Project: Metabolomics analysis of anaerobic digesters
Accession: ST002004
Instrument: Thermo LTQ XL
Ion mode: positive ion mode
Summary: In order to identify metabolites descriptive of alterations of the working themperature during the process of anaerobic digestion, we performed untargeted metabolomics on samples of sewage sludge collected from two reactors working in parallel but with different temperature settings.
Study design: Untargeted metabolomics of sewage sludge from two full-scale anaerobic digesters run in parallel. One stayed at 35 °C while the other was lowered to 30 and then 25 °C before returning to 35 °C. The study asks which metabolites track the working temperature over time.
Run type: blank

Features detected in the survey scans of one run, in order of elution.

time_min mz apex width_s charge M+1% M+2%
12.95 611.173 8.3e3 12 - - -
12.95 198.950 6.7e3 14 - - -
12.96 164.140 1.4e4 34 - - -
12.96 243.287 1.3e4 37 - - -
12.98 218.943 8.5e3 10 - - -
12.98 365.092 8.4e3 5 - - -
12.99 88.075 9.1e4 21 - - -
12.99 120.966 5.7e4 46 - - -
12.99 289.113 1.7e4 24 - - -
12.99 524.305 1.6e4 34 - - -
12.99 269.099 1.3e4 5 - - -
12.99 222.005 7.2e3 9 - - -
13.01 144.982 1.2e4 52 - - -
13.01 399.999 1.1e4 32 - - -
13.01 105.042 1.1e4 8 - - -
13.01 146.099 9.0e3 15 - - -
13.01 525.863 7.4e3 9 - - -
13.02 325.073 1.1e5 17 - - -
13.02 286.121 4.3e4 44 - - -
13.02 419.276 1.1e4 26 - - -
13.02 255.989 9.2e3 10 - - -
13.04 164.106 4.8e4 7 - - -
13.04 164.100 1.4e4 17 - - -
13.05 288.117 2.7e4 18 - - -
13.05 153.090 1.4e4 5 - - -
13.05 305.087 7.7e3 11 - - -
13.07 164.080 1.3e4 29 - - -
13.07 278.955 1.3e4 17 - - -
13.07 158.985 1.3e4 15 - - -
13.07 274.274 1.1e4 34 - - -
13.08 164.106 5.6e4 16 - - -
13.08 166.113 1.5e4 10 - - -
13.08 286.100 1.3e4 27 - - -
13.08 155.154 7.3e3 12 - - -
13.08 109.076 6.4e3 7 - - -
13.10 289.113 2.0e4 11 - - -
13.10 306.263 9.9e3 9 - - -
13.10 302.305 9.3e3 9 - - -
13.10 267.172 8.9e3 8 - - -
13.10 59.054 7.3e3 5 - - -
13.11 140.001 1.2e5 124 - - -
13.11 568.332 1.3e4 33 - - -
13.11 237.979 1.2e4 22 - - -
13.11 466.623 1.0e4 12 - - -
13.11 436.256 1.0e4 4 - - -
13.13 165.109 1.9e5 10 - - -
13.13 194.117 6.7e3 8 - - -
13.14 286.108 4.0e4 14 - - -
13.14 324.077 1.6e4 12 - - -
13.14 114.091 1.1e4 9 - - -
13.14 391.224 8.5e3 9 - - -
13.14 213.934 7.6e3 7 - - -
13.16 288.117 2.3e4 18 - - -
13.16 77.071 1.9e4 26 - - -
13.16 455.348 1.3e4 42 - - -
13.16 345.170 1.3e4 29 - - -
13.17 224.128 1.1e4 8 - - -
13.17 411.321 1.0e4 9 - - -
13.17 590.426 1.0e4 17 - - -
13.19 192.141 9.9e4 159 - - -
13.19 286.107 4.0e4 26 - - -
13.19 146.095 1.3e4 10 - - -
13.19 286.130 1.1e4 4 - - -
13.19 174.886 8.0e3 14 - - -
13.20 178.125 5.4e4 74 - - -
13.20 204.141 2.6e4 86 - - -
13.20 153.090 9.7e3 7 - - -
13.22 64.015 2.3e5 45 - - -
13.23 74.096 1.8e5 82 - - -
13.23 321.131 1.1e4 10 - - -
13.25 104.107 2.1e4 29 - - -
13.25 400.000 1.2e4 13 - - -
13.25 358.368 7.5e3 6 - - -
13.25 77.004 5.6e3 4 - - -
13.26 88.075 9.8e4 92 - - -
13.26 479.276 4.2e4 183 1 29 -
13.26 286.124 2.9e4 12 - - -
13.26 217.049 9.9e3 20 - - -
13.26 167.110 8.8e3 12 - - -
13.28 194.622 8.8e3 43 - - -
13.28 164.124 8.7e3 12 - - -
13.29 193.144 1.2e4 15 - - -
13.29 124.087 8.4e3 12 - - -
13.29 218.943 6.9e3 13 - - -
13.31 523.302 4.6e4 146 - - -
13.31 567.329 3.4e4 24 - - -
13.31 324.063 1.7e4 16 - - -
13.31 370.295 1.1e4 15 - - -
13.31 306.264 8.8e3 6 - - -
13.32 98.975 1.3e4 20 - - -
13.32 195.122 9.3e3 10 - - -
13.33 130.159 8.5e4 102 - - -
13.33 325.073 6.2e4 14 - - -
13.33 114.091 1.5e4 7 - - -
13.35 255.989 1.0e4 7 - - -
13.36 112.895 4.1e4 37 - - -
13.38 309.098 1.1e4 26 - - -
13.38 123.090 7.4e3 17 - - -
13.38 285.974 6.6e3 12 - - -
13.39 286.128 1.1e4 12 - - -
13.39 182.031 6.6e3 8 - - -
13.41 124.094 1.8e4 8 - - -
13.42 268.098 3.4e4 7 - - -
13.42 150.094 1.6e4 26 - - -
13.42 164.120 1.2e4 21 - - -
13.42 365.157 1.1e4 12 - - -
13.44 140.001 1.6e5 9 - - -
13.44 79.991 9.5e3 4 - - -
13.45 326.068 4.8e4 16 - - -
13.45 114.893 1.2e4 11 - - -
13.45 321.131 1.1e4 13 - - -
13.45 277.105 1.1e4 26 - - -
13.45 109.076 8.4e3 12 - - -
13.47 222.004 8.8e3 7 - - -
13.47 233.078 7.1e3 6 - - -
13.48 146.099 1.4e4 29 - - -
13.48 193.142 8.9e3 17 - - -
13.48 338.967 6.8e3 5 - - -
13.50 391.284 1.2e4 57 - - -
13.50 96.921 1.1e4 13 - - -
13.50 172.152 7.3e3 7 - - -
13.50 60.057 6.9e3 8 - - -
13.51 146.094 2.0e4 5 - - -
13.51 168.122 7.3e3 18 - - -
13.53 64.015 2.1e5 9 - - -
13.53 325.073 5.8e4 14 - - -
13.53 98.000 8.4e3 23 - - -
13.54 158.996 8.7e4 52 - - -
13.54 164.115 3.4e4 9 - - -
13.54 164.116 2.4e4 16 - - -
13.54 414.321 1.4e4 37 - - -
13.54 193.145 9.0e3 12 - - -
13.54 82.970 8.9e3 17 - - -
13.54 269.100 6.9e3 7 - - -
13.56 165.109 2.9e5 27 - - -
13.57 112.895 3.1e4 11 - - -
13.57 164.079 1.1e4 9 - - -
13.59 590.425 1.1e4 22 - - -
13.60 286.083 7.7e3 9 - - -
13.62 136.940 3.6e5 9 - - -
13.63 64.015 1.8e5 16 - - -
13.63 167.110 1.5e4 4 - - -
13.63 104.107 1.5e4 17 - - -
13.63 114.091 1.3e4 18 - - -
13.63 391.224 8.5e3 14 - - -
13.63 263.178 6.0e3 4 - - -
13.65 164.107 9.4e4 7 - - -
13.65 98.975 1.9e4 4 - - -
13.66 158.012 2.4e5 4 - - -
13.66 155.154 7.5e3 12 - - -
13.68 165.109 3.1e5 12 - - -
13.68 98.974 9.3e3 7 - - -
13.69 199.039 3.9e5 42 - - -
13.69 200.029 2.2e4 19 - - -
13.69 242.087 2.0e4 28 - - -
13.69 200.014 1.8e4 12 - - -
13.69 158.984 1.5e4 9 - - -
13.69 192.544 1.4e4 7 - - -
13.69 355.945 1.4e4 5 - - -
13.69 199.982 1.3e4 9 - - -
13.69 200.009 1.3e4 6 - - -
13.69 330.897 1.0e4 13 - - -
13.71 183.047 4.3e4 11 - - -
13.71 384.082 4.3e4 73 - - -
13.71 200.013 1.9e4 7 - - -
13.71 512.930 1.7e4 9 - - -
13.71 320.523 1.4e4 8 - - -
13.71 232.929 9.9e3 25 - - -
13.71 162.989 7.9e3 5 - - -
13.72 158.012 3.3e5 6 - - -
13.72 98.975 5.6e4 6 - - -
13.72 241.528 2.9e4 12 - - -
13.72 200.030 1.7e4 54 - - -
13.72 117.113 1.6e4 11 - - -
13.72 200.064 1.0e4 18 - - -
13.72 208.557 9.9e3 5 - - -
13.74 178.125 3.8e4 36 - - -
13.74 268.098 2.5e4 7 - - -
13.74 200.042 2.5e4 7 - - -
13.74 286.108 2.3e4 6 - - -
13.74 146.093 2.3e4 28 - - -
13.74 261.047 1.2e4 25 - - -
13.74 185.021 1.2e4 8 - - -
13.74 568.332 1.1e4 12 - - -
13.74 259.060 9.6e3 13 - - -
13.74 105.042 8.1e3 15 - - -
13.75 81.520 1.9e4 8 - - -
13.77 201.020 1.3e4 13 - - -
13.78 452.918 1.2e4 12 - - -
13.78 222.026 7.2e3 9 - - -
13.80 234.917 7.2e3 6 - - -
13.80 158.980 6.7e3 11 - - -
13.81 98.975 3.4e4 4 - - -
13.81 325.073 2.6e4 11 - - -
13.81 502.374 1.4e4 7 - - -
13.81 139.987 9.0e3 14 - - -
13.82 200.018 4.2e4 16 - - -
13.82 278.955 2.3e4 12 - - -
13.82 286.105 1.6e4 17 - - -
13.82 199.001 1.2e4 12 - - -
